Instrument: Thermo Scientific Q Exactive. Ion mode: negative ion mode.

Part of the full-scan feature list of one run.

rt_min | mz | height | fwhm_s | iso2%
1.34 | 144.045 | 3.5e5 | 14 | -
1.34 | 202.026 | 3.2e5 | 17 | -
1.34 | 159.030 | 3.0e5 | 7 | -
1.34 | 147.066 | 2.6e5 | 9 | -
1.34 | 115.921 | 1.4e5 | 10 | -
1.34 | 345.015 | 1.4e5 | 7 | -
1.34 | 131.035 | 1.3e5 | 23 | -
1.34 | 90.028 | 1.3e5 | 11 | -
1.34 | 153.982 | 1.3e5 | 7 | -
1.34 | 249.027 | 1.2e5 | 7 | -
1.34 | 116.935 | 1.1e5 | 11 | -
1.34 | 205.072 | 1.0e5 | 14 | -
1.34 | 239.033 | 9.6e4 | 6 | -
1.34 | 142.917 | 9.1e4 | 5 | -
1.34 | 160.070 | 7.1e4 | 4 | -
1.34 | 215.002 | 6.8e4 | 2 | -
1.34 | 144.916 | 6.3e4 | 5 | -
1.35 | 202.091 | 3.2e5 | 10 | -
1.35 | 187.061 | 2.6e5 | 10 | -
1.35 | 200.986 | 2.1e5 | 8 | -
1.35 | 172.040 | 1.7e5 | 15 | -
1.35 | 90.019 | 1.5e5 | 7 | -
1.35 | 183.005 | 1.2e5 | 13 | -
1.35 | 149.024 | 1.0e5 | 40 | -
1.35 | 108.022 | 1.0e5 | 6 | -
1.35 | 157.994 | 9.0e4 | 10 | -
1.35 | 152.035 | 8.1e4 | 12 | -
1.35 | 178.051 | 7.6e4 | 10 | -
1.35 | 218.980 | 7.4e4 | 6 | -
1.35 | 232.975 | 6.7e4 | 12 | -
1.35 | 189.008 | 6.2e4 | 5 | -
1.35 | 139.015 | 5.8e4 | 12 | -
1.35 | 319.140 | 5.5e4 | 10 | -
1.35 | 867.594 | 4.9e4 | 15 | -
1.35 | 459.327 | 4.9e4 | 2 | -
1.36 | 92.034 | 1.1e5 | 18 | -
1.36 | 864.575 | 1.0e5 | 16 | -
1.36 | 77.015 | 8.6e4 | 11 | -
1.36 | 869.610 | 6.5e4 | 13 | -
1.36 | 216.106 | 5.8e4 | 4 | -
1.37 | 159.056 | 8.1e4 | 13 | -
1.37 | 243.992 | 6.7e4 | 8 | -
1.38 | 119.947 | 3.4e5 | 10 | -
1.38 | 138.860 | 1.4e5 | 13 | -
1.38 | 121.944 | 1.2e5 | 3 | -
1.38 | 866.591 | 1.1e5 | 14 | -
1.38 | 410.222 | 1.0e5 | 6 | -
1.38 | 817.579 | 8.9e4 | 16 | -
1.38 | 134.036 | 5.3e4 | 4 | -
1.39 | 127.874 | 5.5e4 | 19 | -
1.40 | 189.861 | 2.9e5 | 5 | -
1.40 | 191.859 | 1.6e5 | 5 | -
1.40 | 268.801 | 1.2e5 | 7 | -
1.40 | 868.607 | 1.2e5 | 18 | -
1.40 | 221.852 | 1.1e5 | 9 | -
1.40 | 143.868 | 8.8e4 | 5 | -
1.40 | 145.866 | 8.4e4 | 3 | -
1.40 | 191.857 | 7.8e4 | 5 | -
1.40 | 270.798 | 7.6e4 | 7 | -
1.40 | 266.804 | 7.4e4 | 6 | -
1.40 | 140.998 | 6.1e4 | 7 | -
1.40 | 141.034 | 5.3e4 | 5 | -
1.40 | 278.995 | 4.5e4 | 5 | -
1.40 | 143.023 | 4.1e4 | 3 | -
1.41 | 171.832 | 3.3e5 | 15 | -
1.41 | 156.866 | 3.0e5 | 7 | -
1.41 | 151.874 | 2.5e5 | 6 | -
1.41 | 203.799 | 2.1e5 | 6 | -
1.41 | 173.829 | 1.5e5 | 13 | -
1.41 | 175.840 | 1.5e5 | 5 | -
1.42 | 136.862 | 2.5e5 | 12 | -
1.42 | 173.843 | 1.7e5 | 5 | -
1.42 | 182.009 | 6.7e4 | 10 | -
1.42 | 86.025 | 5.9e4 | 14 | -
1.43 | 209.949 | 3.1e5 | 5 | -
1.43 | 171.831 | 2.1e5 | 9 | -
1.43 | 427.169 | 9.5e4 | 8 | -
1.43 | 514.284 | 8.2e4 | 13 | -
1.43 | 170.848 | 7.7e4 | 4 | -
1.43 | 167.037 | 6.8e4 | 9 | -
1.43 | 239.013 | 6.7e4 | 13 | -
1.43 | 178.978 | 5.6e4 | 16 | -
1.43 | 199.714 | 1.4e5 | 7 | -
1.43 | 150.887 | 1.2e5 | 20 | -
1.43 | 180.860 | 9.5e4 | 8 | -
1.43 | 178.859 | 6.8e4 | 8 | -
1.43 | 97.965 | 5.9e4 | 7 | -
1.43 | 157.864 | 5.8e4 | 3 | -
1.43 | 319.056 | 5.4e4 | 10 | -
1.43 | 162.906 | 5.3e4 | 18 | -
1.43 | 212.839 | 4.7e4 | 8 | -
1.43 | 227.092 | 4.1e4 | 5 | -
1.43 | 243.087 | 3.9e4 | 3 | -
1.43 | 87.020 | 3.5e4 | 9 | -
1.44 | 197.718 | 3.0e5 | 7 | -
1.44 | 195.723 | 2.0e5 | 5 | -
1.44 | 138.890 | 1.6e5 | 6 | -
1.44 | 227.023 | 1.2e5 | 10 | -
1.44 | 192.049 | 1.1e5 | 5 | -
1.44 | 210.842 | 7.7e4 | 15 | -
1.44 | 214.988 | 7.2e4 | 9 | -
1.45 | 130.996 | 3.0e5 | 15 | -
1.45 | 314.975 | 3.0e5 | 17 | -
1.45 | 159.905 | 1.3e5 | 5 | -
1.45 | 168.914 | 1.2e5 | 18 | -
1.45 | 333.091 | 1.1e5 | 6 | -
1.45 | 170.911 | 8.7e4 | 18 | -
1.45 | 469.220 | 8.3e4 | 4 | -
1.45 | 177.860 | 6.8e4 | 10 | -
1.45 | 162.773 | 6.3e4 | 10 | -
1.45 | 267.008 | 5.9e4 | 5 | -
1.45 | 234.802 | 5.7e4 | 2 | -
1.45 | 317.059 | 5.7e4 | 2 | -
1.45 | 226.996 | 5.4e4 | 10 | -
1.45 | 329.190 | 5.2e4 | 3 | -
1.45 | 158.090 | 3.8e4 | 3 | -
1.45 | 141.092 | 3.7e4 | 15 | -
1.46 | 168.832 | 3.1e5 | 10 | -
1.46 | 195.900 | 1.3e5 | 10 | -
1.46 | 130.957 | 1.3e5 | 10 | -
1.46 | 152.937 | 7.8e4 | 17 | -
1.46 | 276.978 | 7.7e4 | 6 | -
1.46 | 208.935 | 7.5e4 | 16 | -
1.46 | 231.077 | 7.2e4 | 19 | -
1.46 | 210.931 | 7.0e4 | 16 | -
1.46 | 132.993 | 5.3e4 | 11 | -
1.46 | 154.881 | 5.1e4 | 16 | -
1.46 | 261.098 | 4.4e4 | 6 | -
1.46 | 202.072 | 3.9e4 | 10 | -
1.47 | 173.004 | 7.9e4 | 10 | -
1.47 | 817.535 | 5.9e4 | 13 | -
1.47 | 818.526 | 4.7e4 | 12 | -
1.47 | 168.030 | 4.2e4 | 3 | -
1.48 | 152.884 | 1.1e5 | 19 | -
1.48 | 258.921 | 6.2e4 | 16 | -
1.48 | 132.946 | 5.4e4 | 16 | -
1.48 | 132.954 | 4.7e4 | 10 | -
1.48 | 331.919 | 3.9e4 | 10 | -
1.48 | 188.955 | 3.6e4 | 5 | -
1.49 | 176.981 | 1.1e5 | 19 | -
1.50 | 276.931 | 5.8e4 | 15 | -
1.50 | 126.936 | 4.1e4 | 15 | -
1.50 | 186.958 | 3.5e4 | 5 | -
1.51 | 117.976 | 3.6e4 | 15 | -
1.51 | 302.928 | 3.4e4 | 9 | -
1.52 | 194.906 | 1.0e5 | 18 | -
1.53 | 816.531 | 1.2e5 | 15 | -
1.53 | 248.973 | 8.5e4 | 18 | -
1.54 | 332.916 | 6.3e4 | 16 | -
1.54 | 250.019 | 5.3e4 | 18 | -
1.54 | 125.024 | 3.7e4 | 16 | -
1.54 | 356.915 | 3.6e4 | 14 | -
1.54 | 193.108 | 3.4e4 | 32 | -
1.54 | 177.845 | 3.3e4 | 4 | -
1.55 | 146.867 | 1.6e5 | 19 | -
1.55 | 330.919 | 1.4e5 | 16 | -
1.55 | 188.035 | 9.0e4 | 26 | -
1.55 | 234.931 | 4.3e4 | 13 | -
1.55 | 153.056 | 4.0e4 | 31 | -
1.55 | 128.933 | 3.2e4 | 11 | -
1.56 | 194.956 | 1.2e5 | 19 | -
1.56 | 254.939 | 9.8e4 | 19 | -
1.56 | 792.531 | 4.8e4 | 12 | -
1.56 | 212.970 | 4.1e4 | 16 | -
1.56 | 253.942 | 3.9e4 | 18 | -
1.56 | 275.046 | 3.8e4 | 11 | -
1.56 | 227.165 | 3.4e4 | 9 | -
1.56 | 196.073 | 3.1e4 | 23 | -
1.57 | 132.886 | 9.4e4 | 16 | -
1.57 | 246.008 | 5.3e4 | 11 | -
1.57 | 554.346 | 3.2e4 | 2 | -
1.58 | 169.017 | 7.2e4 | 22 | -
1.59 | 144.870 | 1.6e5 | 18 | -
1.60 | 130.889 | 3.0e5 | 16 | -
1.60 | 252.942 | 2.4e5 | 18 | -
1.60 | 197.958 | 1.3e5 | 21 | -
1.60 | 148.864 | 6.3e4 | 15 | -
1.60 | 199.954 | 5.8e4 | 20 | -
1.60 | 130.944 | 4.0e4 | 23 | -
1.61 | 128.892 | 2.6e5 | 18 | -
1.61 | 251.945 | 5.6e4 | 18 | -
1.62 | 140.964 | 2.7e5 | 8 | -
1.62 | 197.720 | 6.1e4 | 3 | -
1.62 | 195.724 | 5.3e4 | 3 | -
1.62 | 332.059 | 3.4e4 | 8 | -
1.69 | 129.006 | 6.5e4 | 31 | -
1.69 | 158.871 | 3.3e4 | 12 | -
1.69 | 93.021 | 3.2e4 | 14 | -
1.70 | 82.030 | 9.0e4 | 40 | -
1.73 | 197.898 | 3.7e4 | 11 | -
1.73 | 242.961 | 3.6e4 | 19 | -
1.79 | 85.974 | 3.1e4 | 17 | -
1.82 | 179.842 | 5.3e4 | 27 | -
1.82 | 177.845 | 4.7e4 | 19 | -
1.83 | 301.826 | 3.7e4 | 8 | -
1.83 | 299.829 | 3.6e4 | 10 | -
1.83 | 261.813 | 3.2e4 | 9 | -
1.84 | 182.930 | 3.6e5 | 6 | 43
1.84 | 259.816 | 2.3e5 | 9 | -
1.84 | 165.041 | 9.0e4 | 11 | -
1.84 | 258.819 | 3.8e4 | 12 | -
1.84 | 156.963 | 3.7e4 | 5 | -
1.85 | 209.949 | 1.7e5 | 6 | 11
1.85 | 219.845 | 1.1e5 | 11 | -
1.85 | 221.842 | 7.1e4 | 9 | -
1.85 | 256.822 | 3.7e4 | 12 | -
1.85 | 403.264 | 3.3e4 | 9 | -
1.86 | 186.104 | 3.2e5 | 17 | -
1.86 | 106.041 | 9.7e4 | 16 | -
1.86 | 181.135 | 5.6e4 | 15 | -
1.86 | 519.347 | 5.1e4 | 12 | -
1.86 | 144.970 | 4.9e4 | 12 | -
1.86 | 253.827 | 4.0e4 | 12 | -
1.87 | 140.976 | 1.5e5 | 9 | -
1.87 | 459.327 | 1.4e5 | 12 | -
1.87 | 195.976 | 1.1e5 | 10 | -
1.87 | 200.961 | 8.3e4 | 11 | -
1.87 | 193.979 | 8.0e4 | 11 | -
1.87 | 197.973 | 5.7e4 | 11 | -
1.87 | 116.004 | 4.7e4 | 11 | -
1.87 | 142.925 | 4.1e4 | 18 | -
1.87 | 206.942 | 4.1e4 | 16 | -
1.87 | 121.072 | 4.0e4 | 27 | -
1.87 | 118.001 | 3.2e4 | 14 | -
1.89 | 297.153 | 2.2e5 | 11 | -
1.89 | 142.973 | 1.4e5 | 11 | -
1.89 | 215.051 | 9.6e4 | 11 | -
1.89 | 87.973 | 5.9e4 | 14 | -
1.89 | 339.200 | 5.5e4 | 14 | -
1.89 | 199.964 | 4.5e4 | 9 | -
1.89 | 204.942 | 4.4e4 | 9 | -
1.89 | 163.988 | 4.1e4 | 9 | -
1.89 | 278.938 | 3.9e4 | 22 | -
1.89 | 137.061 | 3.2e4 | 25 | -
1.90 | 116.929 | 3.1e5 | 23 | -
1.90 | 301.217 | 1.3e5 | 6 | -
1.90 | 118.918 | 1.2e5 | 4 | -
1.90 | 146.966 | 8.9e4 | 7 | -
1.90 | 218.031 | 4.4e4 | 8 | -
1.90 | 219.027 | 3.6e4 | 6 | -
1.90 | 175.965 | 3.3e4 | 3 | -
1.91 | 299.202 | 2.6e5 | 3 | -
1.91 | 140.994 | 1.5e5 | 6 | -
1.91 | 159.939 | 1.2e5 | 14 | -
1.91 | 196.011 | 4.7e4 | 9 | -
1.91 | 161.936 | 4.5e4 | 14 | -
1.91 | 117.929 | 3.5e4 | 25 | -
1.92 | 297.244 | 3.2e5 | 3 | -
1.92 | 180.034 | 3.0e5 | 3 | -
1.92 | 236.106 | 2.7e5 | 2 | -
1.92 | 281.249 | 2.3e5 | 3 | -
1.92 | 126.905 | 2.3e5 | 24 | -
1.92 | 199.170 | 2.1e5 | 7 | -
1.92 | 221.155 | 2.0e5 | 3 | -
1.92 | 331.150 | 2.0e5 | 2 | -
1.92 | 243.009 | 1.5e5 | 4 | -
1.92 | 205.035 | 1.3e5 | 3 | -
1.92 | 269.140 | 1.0e5 | 2 | -
1.92 | 172.040 | 8.0e4 | 2 | -
1.92 | 327.181 | 7.3e4 | 3 | -
1.92 | 295.264 | 6.7e4 | 2 | -
1.92 | 139.998 | 6.2e4 | 7 | -
1.92 | 241.145 | 5.9e4 | 3 | -
1.92 | 94.965 | 5.5e4 | 11 | -
1.92 | 142.991 | 5.3e4 | 5 | -
1.92 | 269.249 | 5.1e4 | 4 | -
1.92 | 236.096 | 4.7e4 | 8 | -
1.92 | 241.217 | 4.7e4 | 5 | -
1.92 | 185.155 | 3.9e4 | 49 | -
1.92 | 154.051 | 3.5e4 | 10 | -
1.92 | 341.137 | 3.4e4 | 8 | -
1.92 | 363.203 | 3.2e4 | 9 | -
1.93 | 356.104 | 3.2e5 | 2 | -
1.93 | 578.302 | 3.0e5 | 3 | 29
1.93 | 241.073 | 2.9e5 | 3 | -
1.93 | 578.346 | 2.9e5 | 2 | -
1.93 | 95.025 | 2.7e5 | 3 | -
1.93 | 430.390 | 2.6e5 | 2 | -
1.93 | 202.091 | 2.4e5 | 2 | -
1.93 | 347.153 | 2.4e5 | 2 | -
1.93 | 480.310 | 2.1e5 | 3 | -
1.93 | 265.075 | 2.1e5 | 4 | -
1.93 | 269.212 | 2.0e5 | 3 | -
1.93 | 123.057 | 2.0e5 | 4 | -
1.93 | 816.531 | 2.0e5 | 4 | 27
1.93 | 554.302 | 1.9e5 | 3 | -
1.93 | 319.176 | 1.9e5 | 4 | -
1.93 | 213.150 | 1.8e5 | 3 | -
1.93 | 329.191 | 1.7e5 | 2 | -
1.93 | 816.575 | 1.7e5 | 3 | -
1.93 | 271.228 | 1.7e5 | 3 | -
1.93 | 599.320 | 1.6e5 | 2 | -
1.93 | 192.049 | 1.6e5 | 2 | -
1.93 | 259.119 | 1.5e5 | 2 | -
1.93 | 619.289 | 1.5e5 | 2 | -
1.93 | 317.161 | 1.4e5 | 3 | -
1.93 | 381.192 | 1.4e5 | 2 | -
1.93 | 273.134 | 1.3e5 | 2 | -
1.93 | 333.192 | 1.3e5 | 2 | -
1.93 | 129.020 | 1.3e5 | 4 | -
1.93 | 331.176 | 1.2e5 | 2 | -
1.93 | 163.077 | 1.2e5 | 3 | -
1.93 | 452.278 | 1.1e5 | 2 | -
1.93 | 402.359 | 1.1e5 | 2 | -
1.93 | 215.092 | 1.1e5 | 5 | -
1.93 | 580.362 | 1.0e5 | 2 | -
1.93 | 296.082 | 9.9e4 | 2 | -
1.93 | 792.531 | 9.8e4 | 4 | -
1.93 | 512.269 | 9.2e4 | 2 | -
1.93 | 595.289 | 9.2e4 | 2 | -
1.93 | 184.098 | 9.0e4 | 5 | -
1.93 | 391.198 | 8.7e4 | 2 | -
1.93 | 450.230 | 8.0e4 | 2 | -
1.93 | 556.317 | 7.7e4 | 2 | -
1.93 | 868.607 | 7.6e4 | 4 | -
1.93 | 188.035 | 7.6e4 | 4 | -
1.93 | 333.156 | 7.5e4 | 3 | -
1.93 | 243.124 | 7.5e4 | 4 | -
1.93 | 406.346 | 7.4e4 | 3 | -
1.93 | 299.259 | 7.4e4 | 2 | -
1.93 | 864.575 | 7.3e4 | 3 | -
1.93 | 307.140 | 7.3e4 | 2 | -
1.93 | 375.203 | 7.2e4 | 3 | -
1.93 | 253.145 | 7.1e4 | 2 | -
1.93 | 351.166 | 6.9e4 | 2 | -
1.93 | 382.301 | 6.9e4 | 2 | -
1.93 | 347.171 | 6.9e4 | 3 | -
1.93 | 301.166 | 6.7e4 | 2 | -
1.93 | 133.992 | 6.5e4 | 3 | -
1.93 | 315.145 | 6.2e4 | 3 | -
1.93 | 500.278 | 6.1e4 | 2 | -
1.93 | 164.035 | 6.1e4 | 3 | -
1.93 | 389.218 | 5.9e4 | 2 | -
1.93 | 335.171 | 5.9e4 | 5 | -
1.93 | 365.182 | 5.7e4 | 2 | -
1.93 | 313.239 | 5.7e4 | 2 | -
1.93 | 289.129 | 5.5e4 | 2 | -
1.93 | 299.150 | 5.4e4 | 3 | -
1.93 | 885.549 | 5.3e4 | 3 | -
1.93 | 287.150 | 5.3e4 | 2 | -
1.93 | 866.591 | 5.3e4 | 4 | -
1.93 | 373.187 | 5.1e4 | 4 | -
1.93 | 227.165 | 5.0e4 | 2 | -
1.93 | 231.087 | 4.9e4 | 3 | -
1.93 | 842.548 | 4.8e4 | 2 | -
1.93 | 840.533 | 4.7e4 | 3 | -
1.93 | 275.114 | 4.4e4 | 2 | -
1.93 | 355.153 | 4.4e4 | 3 | -
1.93 | 227.129 | 4.3e4 | 6 | -
1.93 | 423.224 | 4.2e4 | 2 | -
1.93 | 257.140 | 4.1e4 | 4 | -
1.93 | 361.187 | 3.8e4 | 5 | -
1.93 | 213.186 | 3.8e4 | 9 | -
1.93 | 187.134 | 3.7e4 | 5 | -
1.93 | 199.061 | 3.5e4 | 7 | -
1.93 | 153.092 | 3.3e4 | 33 | -
1.93 | 313.165 | 3.3e4 | 5 | -
1.94 | 78.919 | 3.3e5 | 6 | -
1.94 | 132.900 | 1.9e5 | 9 | -
1.94 | 98.967 | 1.9e5 | 17 | -
1.94 | 179.035 | 6.5e4 | 4 | -
1.94 | 277.129 | 5.8e4 | 15 | -
1.94 | 127.004 | 3.8e4 | 3 | -
1.94 | 138.890 | 3.2e4 | 4 | -
1.95 | 168.832 | 5.7e4 | 17 | -
1.95 | 167.035 | 3.9e4 | 10 | -
1.95 | 138.860 | 3.9e4 | 22 | -
1.96 | 305.161 | 1.3e5 | 6 | -
1.96 | 164.838 | 1.3e5 | 15 | -
1.96 | 166.836 | 1.1e5 | 14 | -
1.96 | 123.045 | 3.2e4 | 22 | -
1.97 | 174.861 | 4.6e4 | 18 | -
1.99 | 177.860 | 5.1e4 | 15 | -
1.99 | 178.859 | 5.1e4 | 17 | -
1.99 | 136.893 | 4.1e4 | 17 | -
1.99 | 175.965 | 3.3e4 | 4 | -
2.00 | 141.071 | 1.4e5 | 11 | -
2.01 | 125.899 | 1.7e5 | 19 | -
2.01 | 166.835 | 1.6e5 | 18 | -
2.01 | 179.860 | 3.2e4 | 14 | -
2.02 | 203.023 | 4.4e4 | 18 | -
2.02 | 202.026 | 4.2e4 | 20 | -
2.03 | 153.869 | 1.9e5 | 19 | -
2.03 | 155.866 | 1.2e5 | 19 | -
2.03 | 119.017 | 8.7e4 | 19 | -
2.03 | 254.939 | 8.3e4 | 26 | -
2.03 | 179.038 | 7.3e4 | 24 | -
2.03 | 223.020 | 6.4e4 | 13 | -
2.03 | 158.909 | 5.2e4 | 9 | -
2.03 | 234.976 | 5.1e4 | 17 | -
2.03 | 132.946 | 4.8e4 | 23 | -
2.03 | 131.014 | 3.8e4 | 14 | -
2.03 | 108.022 | 3.5e4 | 12 | -
2.04 | 167.837 | 2.1e5 | 7 | -
2.04 | 141.070 | 1.4e5 | 13 | -
2.04 | 159.905 | 1.1e5 | 9 | -
2.04 | 127.897 | 8.5e4 | 18 | -
2.04 | 180.860 | 7.2e4 | 18 | -
2.04 | 267.054 | 5.0e4 | 10 | -
2.05 | 209.949 | 1.1e5 | 6 | -
